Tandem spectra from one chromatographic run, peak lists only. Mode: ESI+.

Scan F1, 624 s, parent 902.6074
[158.9614:10]
[226.9496:24]
[227.9487:9]
[228.9746:7]
[262.1400:6]
[362.1910:14]
[362.9248:5]
[363.2144:6]
[490.2885:6]
[491.2901:7]
[560.8882:6]
[566.8943:11]
[592.6583:5]
[616.3904:100]
[617.3970:30]
[618.3965:8]
[632.3745:8]
[633.3925:6]
[634.8695:19]
[696.9820:6]
[702.8608:9]
[703.8561:6]
[749.2106:5]
[770.8619:7]
[800.3108:5]
[838.8240:8]
[850.2388:6]
[902.6060:93]

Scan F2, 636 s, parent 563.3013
[158.9650:15]
[220.9453:8]
[221.9109:9]
[226.9495:18]
[285.2929:8]
[286.3125:9]
[294.9385:12]
[327.1836:8]
[362.9249:41]
[398.1891:9]
[430.9183:14]
[433.2041:12]
[435.2514:15]
[447.2141:12]
[461.2352:19]
[476.2576:8]
[511.8747:8]
[526.2902:8]
[535.2911:8]
[535.9549:12]
[536.2718:15]
[537.3198:10]
[550.1055:8]
[560.5462:9]
[561.3570:10]
[561.4222:8]
[561.4348:21]
[563.2999:100]

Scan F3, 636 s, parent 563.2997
[158.9634:12]
[198.1850:5]
[226.9515:41]
[264.8587:4]
[288.9278:5]
[294.9390:13]
[299.1665:4]
[327.1756:4]
[362.9229:14]
[403.0763:4]
[417.5089:5]
[426.1223:4]
[430.9095:15]
[433.2317:5]
[435.3209:4]
[447.2248:4]
[462.2312:8]
[466.5489:4]
[523.2750:4]
[526.3141:4]
[534.2615:4]
[535.2660:7]
[535.3061:8]
[536.2829:9]
[559.3814:5]
[560.1537:4]
[561.3947:4]
[563.2983:100]

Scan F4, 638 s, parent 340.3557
[158.1679:5]
[204.9609:6]
[204.9808:4]
[214.9620:5]
[258.8901:5]
[273.1400:4]
[283.7710:4]
[321.3075:5]
[330.0327:5]
[338.3406:15]
[340.3568:100]

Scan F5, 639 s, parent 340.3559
[156.1347:5]
[167.1433:5]
[184.1660:7]
[250.2971:7]
[273.1799:5]
[298.3100:9]
[312.7716:6]
[338.2447:6]
[338.3293:5]
[338.3567:10]
[340.3576:100]

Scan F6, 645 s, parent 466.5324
[195.1258:5]
[214.2594:6]
[226.9498:7]
[230.0028:5]
[239.1476:5]
[242.2746:6]
[277.1779:6]
[294.9365:7]
[362.9268:6]
[433.1969:5]
[456.8465:5]
[466.5337:100]

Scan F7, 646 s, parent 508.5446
[108.9445:4]
[172.1176:5]
[172.1672:3]
[184.8929:4]
[226.9523:11]
[256.2603:13]
[256.2895:4]
[284.2931:6]
[285.2916:4]
[306.9005:8]
[361.1881:4]
[370.3351:3]
[371.1590:4]
[378.2752:4]
[381.2851:3]
[441.2937:8]
[471.1014:3]
[476.7864:4]
[492.5649:3]
[492.8300:4]
[506.5563:4]
[508.5432:100]

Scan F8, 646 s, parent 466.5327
[129.9824:5]
[152.9625:5]
[158.9645:10]
[226.9497:12]
[242.2863:6]
[244.2907:6]
[265.9643:6]
[270.3186:6]
[289.9639:5]
[292.2017:5]
[329.2488:5]
[331.2708:6]
[388.3442:5]
[421.3650:7]
[463.7688:6]
[464.3262:5]
[466.5349:100]

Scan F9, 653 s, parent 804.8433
[90.9774:9]
[158.9613:10]
[226.9500:100]
[227.9523:8]
[242.9243:8]
[244.9449:9]
[352.8962:13]
[362.9311:19]
[364.9282:8]
[400.8105:12]
[430.9141:23]
[466.9685:9]
[498.8911:16]
[507.7980:9]
[522.5931:9]
[533.0738:9]
[566.8806:26]
[600.4282:8]
[634.8765:12]
[637.0009:9]
[702.8721:11]
[756.2679:10]
[757.7629:8]
[763.2353:11]
[770.8552:17]
[784.7863:8]
[788.0627:8]
[800.6283:9]

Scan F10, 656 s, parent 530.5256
[158.9648:8]
[226.9501:28]
[228.9513:4]
[233.1870:4]
[288.9184:4]
[352.9002:4]
[362.9313:9]
[391.8519:4]
[417.3676:4]
[430.9165:4]
[448.0001:4]
[490.3072:4]
[496.8294:4]
[514.5847:5]
[527.1078:5]
[527.5101:4]
[528.5490:6]
[530.5271:100]

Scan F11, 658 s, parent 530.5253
[82.0912:5]
[155.1391:4]
[158.9601:8]
[226.9495:30]
[227.9522:3]
[243.9364:3]
[294.9356:3]
[362.9286:7]
[389.0078:4]
[402.3298:4]
[417.2409:4]
[430.9107:6]
[451.7861:3]
[496.3141:5]
[514.3490:4]
[522.9705:3]
[524.1910:4]
[527.3834:3]
[527.5275:4]
[528.4406:3]
[528.5432:6]
[528.8036:4]
[530.5257:100]

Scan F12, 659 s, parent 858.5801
[158.9656:4]
[168.0997:5]
[210.1460:8]
[226.9512:16]
[228.9574:5]
[234.1478:11]
[236.0910:11]
[268.1491:7]
[278.1363:4]
[281.2463:4]
[320.8851:5]
[363.1854:12]
[364.1884:5]
[378.1882:5]
[379.1849:4]
[395.2480:5]
[426.2874:4]
[439.5136:5]
[441.2912:10]
[442.2975:6]
[498.8964:8]
[505.2879:12]
[632.3895:100]
[633.3928:26]
[634.3892:18]
[635.3989:6]
[786.8348:4]
[858.5824:37]

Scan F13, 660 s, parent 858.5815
[141.0488:6]
[226.9513:25]
[232.1426:7]
[234.1500:6]
[234.1728:7]
[238.1398:10]
[259.1569:6]
[260.1234:14]
[278.1441:8]
[311.9349:6]
[378.1913:7]
[388.8710:6]
[395.2536:8]
[396.2546:7]
[441.2957:9]
[487.2751:7]
[490.2762:9]
[499.2812:6]
[505.2839:9]
[632.3895:100]
[633.3914:39]
[634.4016:19]
[650.8635:9]
[651.8609:10]
[652.7505:10]
[671.3453:8]
[718.7748:7]
[858.5801:61]

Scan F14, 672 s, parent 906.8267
[158.9599:11]
[162.9393:6]
[226.9040:7]
[226.9491:100]
[227.9512:12]
[232.1326:9]
[265.2114:6]
[294.9426:10]
[296.9427:6]
[362.9249:20]
[383.2809:6]
[430.9088:14]
[437.2491:6]
[498.8960:9]
[537.2343:6]
[538.2220:6]
[566.8893:9]
[566.9307:6]
[634.8762:20]
[635.8733:7]
[702.8646:20]
[703.8556:6]
[733.7800:6]
[770.8430:11]
[772.8073:6]
[827.2450:6]
[836.5046:8]
[838.8303:7]

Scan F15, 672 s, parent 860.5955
[156.1393:8]
[210.1467:31]
[220.1315:7]
[226.9504:18]
[241.0132:7]
[260.1228:7]
[261.1270:7]
[362.2589:14]
[362.9183:15]
[363.1762:10]
[377.2357:9]
[378.2112:8]
[379.1849:7]
[439.5022:11]
[442.2890:11]
[451.2600:43]
[452.2694:9]
[578.3615:9]
[579.3646:12]
[632.3958:28]
[633.3864:18]
[705.4622:7]
[706.4614:13]
[726.0742:8]
[856.5585:8]
[858.6074:12]
[858.6478:10]
[860.5912:100]

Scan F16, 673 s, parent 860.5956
[210.1450:28]
[226.9482:9]
[232.1240:9]
[294.9540:8]
[320.8639:9]
[350.1827:5]
[351.2069:22]
[354.8990:8]
[388.8529:6]
[395.2506:6]
[442.3074:6]
[451.2632:16]
[452.2751:7]
[465.2234:5]
[544.9488:5]
[578.3604:9]
[579.3687:8]
[592.8304:6]
[632.3847:34]
[633.3842:11]
[634.3782:9]
[635.3936:5]
[661.8374:5]
[705.4598:20]
[706.4618:10]
[830.7426:7]
[858.6332:5]
[860.5923:100]

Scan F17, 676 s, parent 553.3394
[441.2167:14]
[442.2181:8]
[497.2756:100]
[498.2810:39]
[499.2862:9]
[500.2857:6]
[550.6223:15]
[551.3544:4]

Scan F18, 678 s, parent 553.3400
[142.9315:6]
[168.0991:6]
[203.1187:6]
[310.2701:5]
[320.8627:5]
[344.2300:5]
[417.2444:6]
[430.9140:5]
[441.2185:8]
[441.6642:6]
[442.2210:17]
[455.3080:5]
[482.2785:6]
[493.5504:5]
[497.2761:100]
[498.2154:8]
[498.2821:43]
[499.2827:13]
[508.5393:11]
[515.2741:5]
[516.4902:6]
[538.2916:6]
[550.6251:20]
[550.6970:6]
[551.3488:5]
[551.4072:5]
[551.6253:10]
[553.3458:12]

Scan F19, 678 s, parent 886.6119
[158.9611:11]
[168.1009:6]
[210.1475:13]
[211.1494:8]
[226.9517:12]
[232.1314:8]
[243.9414:5]
[263.1210:10]
[377.2319:17]
[430.7812:6]
[430.9177:8]
[477.2831:29]
[478.2924:6]
[479.2972:8]
[492.2468:6]
[533.3874:8]
[604.3806:13]
[605.3741:9]
[632.3832:27]
[633.3846:11]
[634.3787:7]
[731.4818:9]
[732.4831:10]
[733.4830:11]
[734.4947:7]
[838.8215:8]
[884.9855:6]
[886.6101:100]

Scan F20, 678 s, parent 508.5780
[200.8642:6]
[232.9007:5]
[256.0543:6]
[256.2650:16]
[257.2596:6]
[306.8904:4]
[308.8028:6]
[312.8523:5]
[340.3561:7]
[404.7802:5]
[437.1748:4]
[440.1561:4]
[441.2929:8]
[442.2876:9]
[464.7809:5]
[505.8075:5]
[506.5226:7]
[506.5653:5]
[506.7138:4]
[508.5759:100]

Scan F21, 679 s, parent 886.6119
[158.9654:3]
[168.0995:2]
[210.1479:8]
[211.1483:2]
[226.9490:7]
[260.1317:3]
[263.1677:2]
[362.9259:4]
[377.2271:4]
[378.1968:2]
[430.9140:2]
[474.9593:2]
[477.2811:23]
[478.2882:6]
[479.2941:3]
[480.2938:2]
[505.2846:2]
[532.3834:2]
[604.3777:8]
[605.3777:3]
[606.4031:2]
[632.2875:2]
[632.3907:20]
[633.3917:8]
[634.3846:2]
[731.4774:9]
[732.4833:6]
[886.6130:100]

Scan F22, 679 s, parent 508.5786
[130.0371:4]
[135.0552:4]
[158.9629:4]
[226.9527:4]
[254.2775:4]
[256.2590:4]
[256.3001:4]
[283.2389:5]
[284.2914:4]
[296.7036:4]
[318.7810:4]
[321.8588:4]
[370.9603:4]
[440.1521:5]
[442.2864:5]
[443.2895:4]
[451.8541:5]
[470.3379:5]
[475.8098:4]
[479.5335:5]
[506.3369:6]
[506.5258:4]
[506.5835:4]
[508.5776:100]

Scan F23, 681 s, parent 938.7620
[158.9628:21]
[226.9511:100]
[247.0838:7]
[262.1295:9]
[270.9778:7]
[272.9669:7]
[336.9438:9]
[337.8102:8]
[348.8925:7]
[362.9275:23]
[410.0769:7]
[430.9138:28]
[493.2870:8]
[498.9071:14]
[566.8893:9]
[567.8889:7]
[634.8687:27]
[636.8965:7]
[646.7645:7]
[693.2907:7]
[702.8669:7]
[711.4678:7]
[768.7287:7]
[770.8438:13]
[772.8676:7]
[800.8156:8]
[816.7551:8]
[871.6990:7]

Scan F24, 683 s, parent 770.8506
[158.9651:9]
[159.0555:7]
[226.9507:100]
[226.9853:6]
[227.8798:6]
[235.1326:6]
[265.9709:6]
[277.1217:7]
[277.1847:7]
[292.9235:9]
[352.8432:6]
[362.9222:28]
[364.9313:10]
[430.9131:33]
[433.1475:6]
[487.7310:8]
[495.5778:7]
[498.8992:28]
[532.9672:8]
[535.3823:6]
[547.0181:9]
[566.8906:31]
[567.8939:10]
[634.4153:6]
[634.8719:21]
[702.8530:27]
[713.7021:7]
[770.8603:7]

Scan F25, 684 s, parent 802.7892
[158.9660:8]
[218.9110:7]
[226.9495:100]
[227.9545:9]
[228.9507:8]
[252.8731:9]
[294.9470:8]
[352.8395:7]
[362.9276:19]
[363.9130:7]
[365.9815:8]
[367.8993:7]
[374.9149:7]
[430.9121:27]
[438.4868:7]
[489.8035:7]
[498.8927:24]
[526.8140:9]
[566.8804:16]
[634.8751:8]
[668.7934:8]
[669.1795:7]
[700.6446:8]
[735.5075:10]
[738.5118:10]
[757.7889:7]
[798.7750:8]
[800.7789:8]

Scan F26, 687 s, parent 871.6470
[100.1109:6]
[158.9618:12]
[210.1479:19]
[226.9510:20]
[232.1274:9]
[260.1252:5]
[318.2693:5]
[355.2619:8]
[362.2636:23]
[362.9268:7]
[363.9704:4]
[430.9157:7]
[451.2357:6]
[462.3148:29]
[463.3224:14]
[463.3885:5]
[566.8889:8]
[567.8875:5]
[589.4117:15]
[590.4365:5]
[618.3699:18]
[619.3702:7]
[632.3847:5]
[647.3942:5]
[716.5154:17]
[717.5084:9]
[869.7264:7]
[871.6475:100]

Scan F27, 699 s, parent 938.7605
[158.9631:10]
[159.9682:9]
[226.9490:100]
[247.9976:10]
[301.1772:9]
[317.2228:11]
[362.9228:9]
[362.9801:11]
[373.2293:9]
[395.3025:9]
[420.8159:9]
[430.9153:21]
[431.3522:12]
[435.3962:10]
[522.6069:9]
[566.8914:14]
[613.4120:9]
[631.4668:9]
[632.3817:14]
[633.3921:19]
[634.7321:12]
[634.8790:25]
[635.8721:17]
[678.4198:9]
[771.8628:11]
[872.8375:9]
[935.6664:11]
[936.6354:9]

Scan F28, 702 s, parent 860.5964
[210.1477:5]
[250.1388:4]
[260.1240:6]
[278.1353:5]
[378.1836:8]
[395.2499:6]
[632.3859:100]
[633.3895:40]
[634.3901:12]
[860.5931:52]

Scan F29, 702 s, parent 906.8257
[158.9635:21]
[182.1535:8]
[226.9491:100]
[227.0780:9]
[227.9571:15]
[294.9415:16]
[362.9224:50]
[430.9115:28]
[431.9176:10]
[474.8712:8]
[498.9036:18]
[498.9859:9]
[557.1140:10]
[566.8831:17]
[625.2635:10]
[632.2457:9]
[634.8792:19]
[635.8820:11]
[702.8604:19]
[744.8800:8]
[770.8492:38]
[771.8378:10]
[797.3009:10]
[805.8325:9]
[838.4857:9]
[838.8484:13]
[903.5848:9]
[904.6601:8]

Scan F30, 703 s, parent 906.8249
[140.9629:7]
[158.9597:13]
[226.9505:100]
[227.9509:8]
[252.8884:6]
[260.1404:5]
[294.9403:5]
[362.9235:30]
[401.2616:8]
[430.9092:8]
[431.9264:6]
[437.1409:6]
[456.8545:5]
[498.9008:22]
[500.8903:8]
[566.8849:10]
[634.8714:27]
[702.8598:27]
[702.9317:6]
[703.8558:11]
[704.8524:5]
[741.4504:5]
[770.8433:12]
[771.8452:9]
[838.8452:9]
[903.5665:6]
[903.6780:8]
[904.8431:8]

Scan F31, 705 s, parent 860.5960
[158.9641:6]
[168.0981:5]
[210.1487:23]
[211.1506:6]
[212.1617:7]
[226.9524:10]
[234.1465:5]
[362.9280:8]
[363.1883:10]
[364.1986:7]
[378.1822:11]
[379.1920:7]
[395.2507:8]
[401.2622:7]
[403.7287:7]
[420.8839:7]
[423.2965:5]
[498.8897:5]
[505.2993:9]
[524.8571:5]
[536.3555:5]
[611.4127:8]
[632.3871:100]
[633.3909:58]
[634.3929:17]
[722.5415:6]
[728.7986:5]
[860.5953:47]

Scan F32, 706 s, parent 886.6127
[260.1274:4]
[632.3892:100]
[633.3929:34]
[634.3948:6]
[886.6155:42]

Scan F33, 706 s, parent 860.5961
[168.0973:7]
[210.1492:29]
[226.9543:13]
[232.1285:9]
[238.1460:7]
[317.9045:7]
[345.1996:6]
[378.1892:7]
[378.2418:6]
[395.2472:8]
[401.2684:10]
[403.2296:7]
[430.9178:11]
[431.9322:7]
[490.2831:9]
[498.8950:9]
[505.2883:8]
[519.3383:8]
[520.3398:7]
[592.8134:7]
[610.3987:9]
[611.4039:9]
[632.3866:100]
[633.3951:43]
[634.3925:17]
[636.3995:7]
[660.8048:8]
[860.6010:48]

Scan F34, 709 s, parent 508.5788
[167.0276:6]
[216.9221:6]
[226.9466:8]
[256.2585:6]
[279.1668:8]
[284.2928:4]
[308.9074:7]
[335.9024:8]
[362.9231:6]
[371.1709:7]
[437.1421:7]
[437.4209:8]
[441.2887:7]
[461.2353:6]
[464.5326:6]
[465.5155:8]
[491.8192:7]
[505.4232:8]
[506.5507:6]
[508.5813:100]

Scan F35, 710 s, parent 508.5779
[206.8836:5]
[226.2426:6]
[230.9340:6]
[243.2593:5]
[270.3065:4]
[271.3181:6]
[294.9372:10]
[326.3339:5]
[419.2357:5]
[441.2971:4]
[464.9577:7]
[469.4146:6]
[471.1109:6]
[502.2292:6]
[505.4638:5]
[506.5282:6]
[508.5779:100]

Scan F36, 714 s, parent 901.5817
[158.9604:13]
[210.1451:15]
[226.9508:100]
[242.9298:8]
[286.8977:8]
[292.9674:8]
[294.9323:18]
[327.9064:9]
[352.8867:8]
[355.2472:8]
[362.9180:33]
[430.9131:48]
[498.8898:12]
[531.2289:9]
[559.2227:9]
[563.2635:12]
[566.8873:11]
[591.2648:17]
[592.2658:17]
[593.2634:19]
[634.8712:21]
[648.3558:8]
[702.8668:16]
[761.8041:8]
[770.8435:25]
[782.2547:8]
[899.6633:9]
[901.5700:18]

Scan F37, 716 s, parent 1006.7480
[90.9751:8]
[135.0522:10]
[226.9478:100]
[242.9310:8]
[270.9955:11]
[294.9456:12]
[336.9633:9]
[352.8196:8]
[362.9258:8]
[430.9098:30]
[495.5938:8]
[515.8962:8]
[561.8630:9]
[634.8920:9]
[637.0780:10]
[661.9321:9]
[672.8378:9]
[702.8614:13]
[703.8597:10]
[735.7873:8]
[838.8260:8]
[903.3016:9]
[913.2952:8]
[923.5614:11]
[969.7814:9]
[974.8676:12]
[1004.2516:10]
[1004.9062:9]

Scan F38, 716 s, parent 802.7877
[158.9621:18]
[226.9491:100]
[257.1120:11]
[294.9356:8]
[362.9245:50]
[430.9120:35]
[430.9534:9]
[431.9178:12]
[434.8627:10]
[460.1824:9]
[489.9869:9]
[498.8961:16]
[522.6041:11]
[556.8544:9]
[566.8802:23]
[582.9384:11]
[634.8681:12]
[635.8628:9]
[650.6940:9]
[702.8495:16]
[756.9319:9]
[760.5009:8]
[770.8586:9]
[771.9053:9]
[799.4859:7]
[800.6185:8]
[802.7875:6]

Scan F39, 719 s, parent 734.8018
[158.9635:16]
[226.9503:100]
[227.9497:9]
[243.9805:8]
[270.3261:10]
[294.9488:10]
[305.2953:10]
[362.9273:33]
[364.8945:9]
[382.2392:8]
[430.9128:32]
[432.8963:14]
[450.5146:9]
[498.9063:12]
[498.9414:10]
[499.8955:8]
[507.1397:7]
[562.7635:8]
[566.8959:19]
[664.4737:10]
[670.2376:9]
[686.6612:9]
[694.3286:9]
[728.8317:8]
[731.4455:10]
[732.5800:8]
[732.6193:8]
[732.8239:8]

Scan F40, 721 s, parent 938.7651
[143.9950:8]
[158.9592:10]
[199.7660:10]
[225.7459:8]
[226.9507:100]
[228.1567:9]
[294.9393:18]
[362.9213:14]
[384.1867:11]
[393.2870:10]
[396.9069:10]
[430.9111:19]
[432.9329:11]
[515.9078:9]
[533.3587:9]
[559.4717:9]
[566.2905:9]
[566.8863:12]
[632.3884:8]
[634.8739:23]
[702.8756:10]
[754.7742:9]
[770.8416:23]
[779.9705:9]
[802.8148:9]
[824.7422:9]
[893.6948:9]
[927.8171:9]

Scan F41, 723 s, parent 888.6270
[158.9653:5]
[210.1473:27]
[226.9518:13]
[242.9204:5]
[278.1302:16]
[352.8899:5]
[377.2403:9]
[379.1876:5]
[379.2454:7]
[430.9036:7]
[479.2951:15]
[480.2981:9]
[505.2854:11]
[519.3336:5]
[532.3756:5]
[606.3948:15]
[607.3973:7]
[632.3842:73]
[632.9916:5]
[633.3899:31]
[633.5325:5]
[634.3865:10]
[635.4076:6]
[733.4912:14]
[734.4951:17]
[791.3436:5]
[886.6082:20]
[888.6235:100]

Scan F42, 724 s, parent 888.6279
[156.1362:5]
[182.1552:5]
[210.1465:13]
[211.1537:7]
[220.1672:4]
[226.9527:21]
[243.9382:4]
[295.1866:4]
[363.1923:4]
[378.1856:4]
[379.2432:6]
[391.3037:5]
[430.9050:6]
[477.2490:8]
[479.2933:19]
[480.3036:9]
[490.2888:7]
[533.3640:4]
[606.3946:21]
[607.4080:5]
[632.3903:45]
[633.3892:19]
[733.4906:14]
[734.4987:9]
[881.4966:4]
[885.6619:15]
[886.6208:12]
[888.6269:100]

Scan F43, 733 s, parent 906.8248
[158.9637:31]
[158.9887:9]
[162.9939:9]
[226.0999:8]
[226.9514:100]
[243.9376:9]
[294.9435:15]
[362.9275:41]
[366.9286:9]
[430.9146:40]
[431.9041:8]
[498.9050:10]
[566.8890:12]
[567.8986:12]
[626.4382:8]
[634.8795:34]
[641.1697:9]
[702.8740:43]
[703.8688:13]
[704.8923:9]
[713.8818:14]
[722.5176:8]
[736.8619:8]
[770.8600:23]
[771.8729:8]
[838.8373:17]
[852.3353:9]
[860.8577:9]

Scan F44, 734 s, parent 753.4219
[90.9797:4]
[158.9605:9]
[218.9771:4]
[226.9490:14]
[241.0428:4]
[294.9283:5]
[619.4951:4]
[620.4943:4]
[634.8983:5]
[685.4360:100]
[686.4435:56]
[686.7048:4]
[687.4465:24]
[712.3848:4]
[726.4565:5]
[751.4876:5]
[753.4210:16]

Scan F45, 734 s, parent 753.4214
[94.0636:6]
[158.9631:4]
[226.9502:11]
[249.9483:4]
[284.9166:4]
[362.9275:5]
[363.9254:5]
[376.3509:5]
[406.7019:4]
[430.9097:5]
[463.8559:5]
[476.5575:6]
[496.3376:4]
[517.3787:5]
[619.4732:4]
[685.4357:100]
[686.4373:66]
[686.6035:5]
[686.8085:5]
[687.4430:19]
[687.5895:4]
[691.8864:4]
[694.3439:4]
[709.3703:6]
[749.5729:5]
[750.7177:4]
[753.4213:18]

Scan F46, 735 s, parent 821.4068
[156.1201:8]
[156.9843:9]
[158.1035:6]
[158.9653:9]
[159.0911:6]
[161.1072:20]
[163.1205:8]
[226.9490:20]
[227.9541:10]
[228.2321:6]
[292.9141:6]
[325.9499:8]
[362.9253:9]
[430.9177:6]
[452.8198:6]
[475.3156:7]
[594.8138:6]
[685.4341:100]
[685.6547:6]
[686.4424:47]
[687.4465:9]
[688.4667:10]
[690.1210:9]
[702.8862:6]
[702.9930:6]
[753.4633:6]
[818.9915:6]
[821.3984:7]

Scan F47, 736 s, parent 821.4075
[135.0898:13]
[146.0803:8]
[157.1436:6]
[158.9666:10]
[159.0957:6]
[162.1244:13]
[200.9490:6]
[226.9503:26]
[243.9394:5]
[269.0930:7]
[430.9126:5]
[437.1752:5]
[465.2096:5]
[515.8937:5]
[617.4109:8]
[619.9952:5]
[651.8666:7]
[664.8824:5]
[685.4310:100]
[685.5853:6]
[686.4356:51]
[687.4399:25]
[688.4561:7]
[701.7043:6]
[753.4146:5]
[774.5427:5]
[809.8957:7]
[818.7732:5]

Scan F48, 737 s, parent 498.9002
[90.9735:6]
[128.9543:7]
[156.0551:7]
[158.9625:21]
[184.8879:9]
[226.9501:100]
[227.9504:8]
[244.9757:7]
[252.8732:7]
[254.2868:7]
[268.2872:5]
[294.9440:7]
[301.1597:7]
[302.8096:5]
[333.9213:5]
[362.9235:11]
[363.9323:5]
[409.4632:6]
[423.3696:6]
[430.9134:13]
[495.4363:5]
[495.5745:19]
[496.5662:11]
[496.8195:8]

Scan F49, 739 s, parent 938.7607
[158.9628:14]
[226.9504:100]
[242.8659:7]
[274.1324:10]
[277.1408:34]
[277.1770:48]
[280.1929:10]
[294.9359:16]
[325.0239:8]
[362.9286:20]
[362.9925:11]
[422.0166:8]
[430.9138:28]
[431.9166:8]
[434.9365:9]
[498.8921:15]
[502.8954:9]
[566.8940:9]
[567.9176:11]
[615.4216:8]
[634.8793:15]
[637.5350:8]
[639.0184:8]
[714.8380:8]
[770.8503:16]
[810.1931:8]
[826.7003:8]
[936.8592:8]

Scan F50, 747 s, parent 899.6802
[118.0367:6]
[168.1118:5]
[210.1487:12]
[211.1484:7]
[226.9508:22]
[232.1286:7]
[235.1281:6]
[299.0179:5]
[355.2731:6]
[362.9256:5]
[377.2283:5]
[390.2927:15]
[391.3038:5]
[451.2373:9]
[490.3488:18]
[492.2581:6]
[591.2485:6]
[617.4452:12]
[618.4499:8]
[618.7356:5]
[624.8336:5]
[632.3815:10]
[633.4095:6]
[648.4025:5]
[686.4334:7]
[694.8810:6]
[744.5563:13]
[899.6781:100]

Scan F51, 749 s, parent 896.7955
[210.1513:47]
[226.9493:100]
[242.9178:52]
[270.9836:43]
[294.9348:45]
[352.8921:42]
[379.9147:42]
[423.0462:44]
[430.9208:98]
[617.4258:42]
[623.0222:43]
[647.3828:88]
[652.9376:51]
[692.8300:62]
[729.1469:45]
[744.5580:56]
[745.5367:65]
[757.4005:46]
[760.8056:79]
[828.7850:45]
[839.8718:45]
[844.7761:48]
[847.3060:44]
[847.8449:51]
[848.2275:46]
[852.8306:58]
[882.8443:49]
[894.3486:48]

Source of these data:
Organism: Cyanobacteria
Acquired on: maXis
Preparation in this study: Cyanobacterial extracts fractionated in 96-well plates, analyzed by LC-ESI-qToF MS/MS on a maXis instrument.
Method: LC-ESI-qToF MS/MS, maXis
Study: Cyanobacteria
